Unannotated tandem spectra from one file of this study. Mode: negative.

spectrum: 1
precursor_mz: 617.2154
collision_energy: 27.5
mz_array: [79.0176, 149.0598, 193.0499, 211.1122, 255.1024, 297.1130, 298.1165, 617.2153]
intensity_array: [20, 23, 36, 6, 21, 100, 9, 10]

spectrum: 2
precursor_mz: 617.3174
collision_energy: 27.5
mz_array: [83.0489, 171.1016, 172.1051, 209.1175, 210.1213, 227.1282, 253.0924]
intensity_array: [5, 100, 6, 89, 5, 14, 8]

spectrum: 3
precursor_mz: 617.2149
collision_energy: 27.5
mz_array: [79.0176, 149.0598, 167.0705, 171.0445, 193.0502, 253.1233, 297.1132, 298.1168, 573.2242, 617.2153]
intensity_array: [8, 11, 24, 10, 15, 14, 68, 7, 6, 100]

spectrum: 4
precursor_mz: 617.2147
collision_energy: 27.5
mz_array: [79.0176, 99.0804, 149.0602, 167.0705, 168.0735, 171.0447, 193.0500, 253.1231, 297.1130, 617.2153]
intensity_array: [7, 6, 9, 51, 6, 11, 15, 10, 62, 100]

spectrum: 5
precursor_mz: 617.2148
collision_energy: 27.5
mz_array: [57.0332, 79.0176, 149.0598, 167.0705, 171.0442, 193.0499, 253.1232, 297.1131, 298.1167, 617.2151]
intensity_array: [7, 11, 14, 10, 5, 17, 17, 100, 10, 75]

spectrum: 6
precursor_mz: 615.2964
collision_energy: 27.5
mz_array: [79.0176, 99.0804, 123.0805, 149.0600, 167.0705, 193.0498, 249.1133, 253.1233, 297.1133, 615.2963]
intensity_array: [5, 8, 6, 7, 58, 8, 7, 5, 20, 100]

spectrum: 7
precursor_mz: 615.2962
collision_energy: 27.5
mz_array: [147.0442, 173.0599, 179.0342, 194.0577, 253.1232, 255.1387, 285.1496, 297.1132, 299.1288, 615.2960]
intensity_array: [10, 14, 30, 30, 30, 17, 39, 64, 100, 56]

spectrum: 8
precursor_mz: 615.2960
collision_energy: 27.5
mz_array: [79.0176, 149.0598, 193.0499, 215.0709, 253.1230, 285.1495, 297.1130, 298.1165]
intensity_array: [5, 7, 9, 3, 9, 23, 100, 10]

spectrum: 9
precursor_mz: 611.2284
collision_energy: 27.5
mz_array: [79.0176, 119.0491, 149.0598, 167.0704, 193.0499, 209.0812, 253.1230, 297.1131, 313.1082, 314.1115]
intensity_array: [20, 38, 24, 21, 52, 12, 8, 81, 100, 10]

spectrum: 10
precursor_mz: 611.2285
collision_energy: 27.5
mz_array: [79.0175, 149.0599, 167.0705, 193.0499, 207.0658, 253.1232, 271.0973, 297.1130, 298.1164, 313.1082]
intensity_array: [6, 8, 9, 10, 8, 11, 7, 100, 9, 15]

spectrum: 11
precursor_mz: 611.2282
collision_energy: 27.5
mz_array: [57.0332, 79.0176, 149.0598, 167.0704, 193.0499, 253.1230, 271.0973, 297.1129, 298.1162, 313.1079]
intensity_array: [5, 7, 7, 10, 10, 10, 6, 100, 10, 16]

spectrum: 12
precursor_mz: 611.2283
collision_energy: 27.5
mz_array: [57.0332, 79.0176, 149.0599, 167.0707, 193.0500, 253.1233, 271.0973, 297.1132, 298.1166, 313.1083]
intensity_array: [5, 8, 9, 6, 12, 12, 5, 100, 9, 12]

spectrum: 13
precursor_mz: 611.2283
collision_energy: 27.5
mz_array: [79.0176, 149.0598, 167.0705, 193.0498, 253.1232, 255.1025, 271.0974, 297.1130, 298.1163, 313.1081]
intensity_array: [6, 7, 8, 10, 9, 5, 6, 100, 10, 15]

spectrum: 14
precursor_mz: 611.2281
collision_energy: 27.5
mz_array: [99.0439, 99.0803, 113.0234, 113.0597, 125.0232, 141.0547, 167.0705, 183.0655, 184.0686, 297.1124]
intensity_array: [18, 20, 8, 10, 5, 58, 91, 100, 5, 20]

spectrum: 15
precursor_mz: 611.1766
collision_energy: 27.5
mz_array: [214.0264, 259.0247, 271.0247, 287.0197, 297.1131, 313.1084, 315.0146, 316.0222, 317.0273, 611.1763]
intensity_array: [7, 7, 37, 31, 57, 9, 16, 100, 13, 47]

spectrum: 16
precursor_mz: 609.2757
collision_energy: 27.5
mz_array: [59.0125, 71.0125, 89.0231, 101.0232, 183.1382, 211.1333, 212.1367, 235.0819, 397.1346, 415.1455]
intensity_array: [21, 19, 18, 16, 8, 100, 7, 7, 46, 23]

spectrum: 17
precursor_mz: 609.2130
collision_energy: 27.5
mz_array: [113.0597, 122.0363, 137.0598, 167.0706, 171.0444, 239.0348, 353.1027, 451.1541, 547.2123, 609.2123]
intensity_array: [45, 40, 100, 42, 31, 40, 52, 20, 20, 66]

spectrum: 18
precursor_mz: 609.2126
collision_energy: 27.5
mz_array: [113.0596, 122.0362, 137.0598, 167.0704, 171.0442, 353.1026, 383.1653, 451.1540, 547.2123, 609.2124]
intensity_array: [43, 45, 100, 31, 26, 31, 13, 17, 16, 67]

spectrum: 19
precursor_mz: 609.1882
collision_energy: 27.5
mz_array: [59.0123, 71.0126, 75.0075, 85.0281, 87.0074, 113.0235, 125.0232, 177.0192, 267.0718, 305.0648]
intensity_array: [8, 12, 5, 11, 5, 27, 10, 8, 100, 6]

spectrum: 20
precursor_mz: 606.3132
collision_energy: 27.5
mz_array: [61.9870]
intensity_array: [100]

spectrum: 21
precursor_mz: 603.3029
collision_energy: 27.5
mz_array: [59.0126, 60.9917, 88.0027, 88.9868, 89.0232]
intensity_array: [3, 5, 9, 40, 100]

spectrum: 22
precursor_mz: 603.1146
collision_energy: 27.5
mz_array: [125.0234, 161.0235, 169.0134, 177.0185, 189.0187, 217.0137, 229.0503, 271.0612, 433.0923, 451.1032]
intensity_array: [52, 45, 100, 20, 10, 14, 9, 40, 16, 23]

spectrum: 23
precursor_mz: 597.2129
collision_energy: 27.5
mz_array: [138.0312, 145.0286, 153.0547, 167.0704, 283.0975, 297.1130, 298.1164, 299.0922, 313.1074, 597.2076]
intensity_array: [33, 55, 64, 38, 62, 100, 17, 46, 16, 25]

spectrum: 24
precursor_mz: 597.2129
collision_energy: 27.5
mz_array: [127.0389, 167.0705, 169.0499, 193.0498, 211.0603, 253.1232, 281.0819, 297.1129, 298.1164, 299.0920]
intensity_array: [17, 23, 10, 12, 13, 15, 11, 100, 16, 72]

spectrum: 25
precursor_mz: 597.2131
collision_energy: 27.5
mz_array: [79.0176, 149.0600, 167.0704, 171.0443, 193.0498, 211.0606, 253.1232, 297.1132, 298.1164, 299.0924]
intensity_array: [7, 9, 12, 6, 12, 7, 10, 100, 10, 22]

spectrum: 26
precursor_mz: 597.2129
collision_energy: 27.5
mz_array: [99.0804, 167.0705, 169.0497, 193.0498, 253.1233, 255.1023, 297.1131, 299.0920, 339.1233, 597.2136]
intensity_array: [14, 70, 16, 16, 17, 16, 100, 14, 19, 23]

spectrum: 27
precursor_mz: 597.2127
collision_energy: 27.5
mz_array: [127.0390, 167.0705, 169.0495, 193.0500, 211.0607, 253.1230, 281.0818, 297.1132, 298.1162, 299.0922]
intensity_array: [17, 25, 11, 10, 12, 15, 11, 100, 10, 73]

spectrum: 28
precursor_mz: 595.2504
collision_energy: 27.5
mz_array: [59.0125, 124.0757, 148.0394, 231.1134, 255.1136, 273.1241, 453.1874, 497.1776, 498.1806, 595.2498]
intensity_array: [20, 16, 40, 15, 40, 21, 37, 100, 16, 17]

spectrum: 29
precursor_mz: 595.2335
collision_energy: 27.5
mz_array: [99.0804, 167.0705, 168.0739, 203.0707, 247.0609, 383.1650, 427.1548, 595.2332]
intensity_array: [20, 100, 5, 3, 5, 4, 9, 6]

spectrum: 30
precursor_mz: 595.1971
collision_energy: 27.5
mz_array: [79.0176, 83.0125, 149.0598, 167.0704, 171.0442, 193.0498, 209.0448, 253.1231, 297.1128, 298.1161]
intensity_array: [6, 4, 6, 18, 5, 9, 4, 9, 100, 9]

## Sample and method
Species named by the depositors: Morella rubra
Mass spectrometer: Q Exactive
Dataset: Reference metabolome of Morella rubra, several tissues, redundant spectra removed
